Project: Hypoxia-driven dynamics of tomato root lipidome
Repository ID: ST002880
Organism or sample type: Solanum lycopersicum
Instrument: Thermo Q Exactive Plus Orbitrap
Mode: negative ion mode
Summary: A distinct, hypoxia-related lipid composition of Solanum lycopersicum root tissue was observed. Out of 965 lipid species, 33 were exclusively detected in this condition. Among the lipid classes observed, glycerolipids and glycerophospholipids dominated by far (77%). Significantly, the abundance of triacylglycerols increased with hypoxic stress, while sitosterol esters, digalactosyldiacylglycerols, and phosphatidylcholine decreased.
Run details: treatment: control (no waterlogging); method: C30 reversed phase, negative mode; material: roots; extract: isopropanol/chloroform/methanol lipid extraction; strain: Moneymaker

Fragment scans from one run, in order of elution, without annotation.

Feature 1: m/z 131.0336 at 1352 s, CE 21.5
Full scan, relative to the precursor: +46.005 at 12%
87.044: 100; 85.064: 56; 113.925: 51; 131.034: 47; 53.990: 28

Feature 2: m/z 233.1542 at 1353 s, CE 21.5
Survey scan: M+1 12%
233.154: 100; 219.224: 3; 83.049: 2; 219.205: 2; 66.012: 2; 146.104: 2; 188.942: 2; 116.885: 1

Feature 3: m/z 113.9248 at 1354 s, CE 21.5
68.994: 100; 69.998: 100; 113.925: 40; 82.073: 3

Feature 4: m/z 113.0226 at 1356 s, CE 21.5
68.994: 100

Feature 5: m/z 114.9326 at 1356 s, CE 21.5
114.933: 100; 68.994: 57; 99.924: 48; 97.930: 10; 102.140: 6; 64.901: 5; 102.922: 5

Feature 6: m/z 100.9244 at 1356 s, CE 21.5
100.925: 100; 74.056: 4

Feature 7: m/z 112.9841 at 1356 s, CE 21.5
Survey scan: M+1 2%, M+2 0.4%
68.994: 100; 112.984: 10

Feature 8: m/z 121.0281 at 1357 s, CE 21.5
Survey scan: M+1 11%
121.028: 100; 69.960: 32; 68.458: 3; 93.692: 3; 105.267: 3; 93.729: 3; 54.230: 2; 53.314: 2

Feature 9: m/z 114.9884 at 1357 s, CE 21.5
99.924: 100; 68.994: 82; 71.075: 37; 97.930: 16; 71.048: 6; 60.988: 6

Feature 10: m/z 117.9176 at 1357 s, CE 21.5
99.924: 100; 117.918: 37; 100.924: 15; 101.923: 5; 57.081: 3

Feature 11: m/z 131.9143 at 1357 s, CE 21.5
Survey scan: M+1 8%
115.919: 100; 70.018: 16; 99.924: 10; 70.014: 10; 100.932: 6

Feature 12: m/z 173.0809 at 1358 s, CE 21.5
173.081: 100; 111.080: 51; 99.925: 13; 116.927: 8; 129.878: 8; 129.090: 8; 115.919: 7; 59.012: 6

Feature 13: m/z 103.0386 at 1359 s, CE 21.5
57.033: 100; 70.880: 64; 103.039: 35; 59.049: 20; 100.924: 13

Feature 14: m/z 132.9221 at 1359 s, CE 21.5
115.919: 100; 132.922: 19; 100.932: 6; 116.919: 4

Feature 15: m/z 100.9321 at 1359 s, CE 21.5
100.932: 100; 81.100: 1

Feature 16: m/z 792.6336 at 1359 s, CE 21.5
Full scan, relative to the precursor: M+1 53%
112.984: 100; 68.994: 12; 70.916: 3; 70.912: 2

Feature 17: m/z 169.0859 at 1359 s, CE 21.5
125.096: 100; 169.086: 33; 164.038: 7; 125.060: 6; 69.034: 6

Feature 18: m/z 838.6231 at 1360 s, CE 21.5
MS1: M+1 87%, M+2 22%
158.974: 100; 115.919: 36; 100.932: 15; 547.119: 2

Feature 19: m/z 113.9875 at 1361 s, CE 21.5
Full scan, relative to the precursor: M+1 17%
68.994: 100; 69.998: 87; 113.987: 21; 97.930: 10; 59.048: 3; 106.997: 2; 54.051: 2; 85.886: 2

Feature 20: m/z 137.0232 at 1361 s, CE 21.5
93.033: 100; 137.023: 95; 93.044: 39

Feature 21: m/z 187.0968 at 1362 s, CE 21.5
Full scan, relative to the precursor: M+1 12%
187.097: 100; 125.096: 40; 159.893: 26; 158.892: 19; 143.898: 16; 70.953: 10; 142.897: 9; 70.957: 7; 113.925: 4; 99.924: 3; 115.919: 3; 172.113: 3; 176.096: 2; 52.080: 2

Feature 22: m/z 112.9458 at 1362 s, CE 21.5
68.994: 100

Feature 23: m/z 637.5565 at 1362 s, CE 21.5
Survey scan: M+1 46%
637.557: 100; 593.565: 6; 252.265: 4; 320.263: 4; 497.086: 4; 328.408: 3; 124.934: 3; 546.575: 3; 311.826: 3

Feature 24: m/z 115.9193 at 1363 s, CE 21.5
115.919: 100; 99.924: 12

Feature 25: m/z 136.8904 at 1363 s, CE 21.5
136.890: 100; 93.033: 15; 93.044: 13; 55.920: 4; 57.911: 3

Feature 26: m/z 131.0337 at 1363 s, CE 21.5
113.925: 100; 87.044: 63; 99.924: 52; 85.064: 35; 131.034: 31; 85.070: 14; 56.933: 12; 55.006: 12

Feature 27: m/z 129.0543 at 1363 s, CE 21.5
85.028: 100; 125.987: 53; 73.881: 52; 59.942: 51

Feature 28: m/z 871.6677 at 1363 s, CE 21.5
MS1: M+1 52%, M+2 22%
528.084: 100; 456.412: 94; 508.969: 86; 503.212: 84; 76.928: 71

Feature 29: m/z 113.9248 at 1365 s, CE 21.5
68.994: 100; 69.998: 84; 113.925: 78; 97.930: 9; 59.049: 3; 57.033: 2

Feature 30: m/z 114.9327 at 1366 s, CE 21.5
114.933: 100; 99.924: 52; 68.994: 35; 97.930: 9; 71.049: 3

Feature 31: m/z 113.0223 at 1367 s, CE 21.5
68.994: 100

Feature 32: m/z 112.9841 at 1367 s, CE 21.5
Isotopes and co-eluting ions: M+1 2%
68.994: 100; 112.984: 10

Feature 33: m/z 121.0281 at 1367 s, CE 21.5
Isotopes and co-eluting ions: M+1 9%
121.028: 100; 94.029: 3; 54.069: 3

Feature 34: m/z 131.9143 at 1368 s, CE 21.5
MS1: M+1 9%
115.919: 100; 99.924: 13; 70.917: 9; 100.932: 6

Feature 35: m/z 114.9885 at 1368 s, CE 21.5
99.924: 100; 68.994: 47; 71.074: 18; 97.930: 15; 114.988: 4; 51.065: 3; 109.026: 3

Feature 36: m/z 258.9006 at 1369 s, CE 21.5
200.858: 100; 99.924: 4; 164.888: 3

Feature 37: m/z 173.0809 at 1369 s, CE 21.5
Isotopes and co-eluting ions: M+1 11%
173.081: 100; 111.080: 49; 129.878: 15; 99.924: 11; 116.927: 9; 115.919: 8; 119.921: 5; 129.935: 5; 145.036: 5

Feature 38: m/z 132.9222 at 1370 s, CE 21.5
115.919: 100; 132.922: 21; 100.932: 6; 116.919: 4

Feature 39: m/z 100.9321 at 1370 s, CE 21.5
100.932: 100; 83.929: 1

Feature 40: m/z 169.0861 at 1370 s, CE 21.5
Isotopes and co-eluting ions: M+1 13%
125.096: 100; 169.086: 48; 71.049: 12; 125.060: 9; 56.033: 7; 86.936: 7

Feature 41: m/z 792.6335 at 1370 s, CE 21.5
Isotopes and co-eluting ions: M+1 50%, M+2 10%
112.984: 100; 68.994: 17; 597.981: 4; 222.889: 3

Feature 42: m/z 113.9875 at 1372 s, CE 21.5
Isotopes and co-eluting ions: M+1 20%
68.994: 100; 69.998: 92; 113.988: 18; 97.930: 13; 59.048: 3

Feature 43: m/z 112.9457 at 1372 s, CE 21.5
68.994: 100

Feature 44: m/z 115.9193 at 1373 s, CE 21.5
115.919: 100; 99.924: 10

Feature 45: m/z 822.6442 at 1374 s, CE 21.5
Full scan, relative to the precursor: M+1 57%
112.984: 100; 68.994: 14

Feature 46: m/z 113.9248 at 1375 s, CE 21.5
68.994: 100; 69.998: 95; 113.925: 93; 97.930: 13; 59.049: 4; 101.878: 3

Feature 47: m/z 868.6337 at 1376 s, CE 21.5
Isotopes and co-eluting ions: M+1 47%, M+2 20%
158.974: 100; 115.919: 39; 100.932: 13; 279.233: 4; 756.157: 3; 626.482: 3; 407.857: 3; 708.646: 2; 101.983: 2

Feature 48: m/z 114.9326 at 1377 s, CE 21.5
114.933: 100; 99.924: 66; 68.994: 41; 97.930: 11; 71.012: 3; 104.002: 3

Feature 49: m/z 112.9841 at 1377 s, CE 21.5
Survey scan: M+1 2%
68.994: 100; 112.984: 11

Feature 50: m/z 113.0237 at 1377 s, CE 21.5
68.994: 100

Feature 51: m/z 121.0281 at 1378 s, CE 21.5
121.028: 100; 114.917: 4
